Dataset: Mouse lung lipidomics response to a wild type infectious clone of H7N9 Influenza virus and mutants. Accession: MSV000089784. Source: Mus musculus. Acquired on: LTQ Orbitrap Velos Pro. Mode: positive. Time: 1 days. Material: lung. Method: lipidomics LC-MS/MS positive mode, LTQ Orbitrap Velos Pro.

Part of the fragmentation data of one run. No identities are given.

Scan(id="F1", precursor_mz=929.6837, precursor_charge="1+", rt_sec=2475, mz_values=[286.939,415.444,468.378,469.453,531.452,574.405,631.652,642.142,643.402,668.615,671.280,673.754,683.945,725.653,739.720,759.808,767.570,786.058,787.784,797.832,805.552,818.638,844.743,865.907,869.830,885.851,893.606,911.823], intensity_values=[100,10,9,24,9,9,10,12,11,13,10,11,33,14,9,9,16,10,11,11,9,11,69,11,31,9,8,35])

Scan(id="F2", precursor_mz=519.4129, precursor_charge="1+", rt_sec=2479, mz_values=[123.098,217.256,226.024,255.108,262.102,281.272,316.184,317.001,347.319,364.289,387.256,391.309,393.306,407.325,413.456,429.358,430.124,430.997,456.331,459.368,474.250,476.701,483.414,484.364,500.587,501.482,502.519,504.161], intensity_values=[5,6,8,6,5,10,4,6,5,7,4,8,17,4,8,5,5,5,12,26,50,12,12,5,29,100,26,8])

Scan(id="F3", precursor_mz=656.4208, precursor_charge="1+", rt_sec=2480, mz_values=[118.049,443.174,499.237,555.299,611.361], intensity_values=[6,5,100,64,13])

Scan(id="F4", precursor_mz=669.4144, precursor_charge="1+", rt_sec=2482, mz_values=[311.373,369.318,395.342,467.463,484.445,504.409,507.499,549.800,557.331,564.146,571.568,572.593,595.615,605.554,606.613,609.462,610.534,611.491,613.285,615.722,623.647,624.496,625.820,627.711,633.195,650.641,651.527,652.503], intensity_values=[6,3,3,3,13,5,4,3,4,3,25,4,3,3,9,7,5,22,100,4,6,23,5,4,4,8,20,15])

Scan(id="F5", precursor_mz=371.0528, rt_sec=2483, mz_values=[111.077,128.968,146.987,194.987,203.097,241.091,259.129,268.292,286.944,294.996,311.132,313.026,325.195,326.281,328.143,328.990,329.858,352.345,353.102,354.185,355.042], intensity_values=[3,11,10,26,3,14,45,5,2,11,10,3,6,2,2,100,3,3,24,3,20])

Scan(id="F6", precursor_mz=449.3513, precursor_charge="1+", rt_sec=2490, mz_values=[86.094,99.130,101.138,141.055,142.087,143.078,148.977,149.979,151.054,289.160,290.178,291.143,307.133,308.181,309.177,313.377,386.256,389.386,391.372,393.214,404.388,430.286,431.316,432.104,433.263], intensity_values=[12,16,3,66,50,14,10,8,5,43,99,100,5,21,28,3,2,4,2,4,6,2,18,3,3])

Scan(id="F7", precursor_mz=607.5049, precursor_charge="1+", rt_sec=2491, mz_values=[135.055,149.173,184.079,199.073,227.117,237.258,265.185,266.286,267.280,277.327,279.263,291.231,293.217,309.316,311.287,413.413,421.456,423.486,461.450,515.626,533.571,549.553,551.413,561.487,571.563,589.594,590.514,591.125], intensity_values=[5,5,4,4,5,5,4,4,9,7,100,9,5,5,6,5,6,5,6,5,5,7,16,4,4,45,21,6])

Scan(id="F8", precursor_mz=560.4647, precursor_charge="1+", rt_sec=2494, mz_values=[157.005,199.149,321.162,326.403,401.286,430.525,447.378,455.334,457.271,460.689,461.450,462.376,479.347,481.500,490.521,497.361,500.455,502.539,503.555,514.501,515.438,517.356,518.583,526.702,528.446,538.542,542.583,543.517], intensity_values=[2,3,2,2,3,3,2,3,3,4,100,8,5,3,3,4,3,3,3,4,9,5,2,3,2,3,26,13])

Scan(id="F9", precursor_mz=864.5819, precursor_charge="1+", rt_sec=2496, mz_values=[258.034,480.488,536.431,568.521,579.352,591.617,593.587,601.617,607.504,665.507,679.602,680.223,695.583,697.729,719.580,723.652,724.630,729.633,763.712,777.636,782.683,801.405,805.616,806.689,807.749,832.593,846.656,847.584], intensity_values=[18,7,7,9,8,7,8,15,21,21,100,9,7,8,12,11,51,10,26,24,10,15,15,16,7,52,41,12])

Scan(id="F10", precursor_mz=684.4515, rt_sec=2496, mz_values=[100.112,149.044,184.072,185.076,206.813,221.083,223.063,225.041,239.094,280.999,281.048,285.008,287.296,295.105,299.059,341.016,355.068,359.027,400.985,418.993,429.086,430.737,440.179,475.004,489.048,499.238,555.299,611.360], intensity_values=[5,19,43,4,3,46,8,29,19,3,15,11,3,5,15,67,98,100,10,10,92,3,3,7,4,20,36,17])

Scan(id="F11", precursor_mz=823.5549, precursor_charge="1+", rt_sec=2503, mz_values=[104.107,146.982,153.900,154.909,184.072,185.075,206.054,222.012,233.266,248.046,305.979,319.373,628.536,640.498,646.449,721.578], intensity_values=[16,4,3,4,82,7,5,21,4,3,100,4,6,6,11,3])

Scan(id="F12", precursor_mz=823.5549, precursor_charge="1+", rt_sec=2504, mz_values=[221.901,289.831,306.004,306.951,341.207,459.315,609.644,624.731,627.697,628.773,630.185,633.457,638.660,682.665,693.584,705.671,722.493,736.537,763.626,764.605,765.587,778.579,787.607,788.595,791.509,805.437,806.403,807.574], intensity_values=[11,7,64,10,10,14,8,10,14,61,10,7,41,14,8,23,10,11,24,40,16,24,23,19,15,100,32,8])
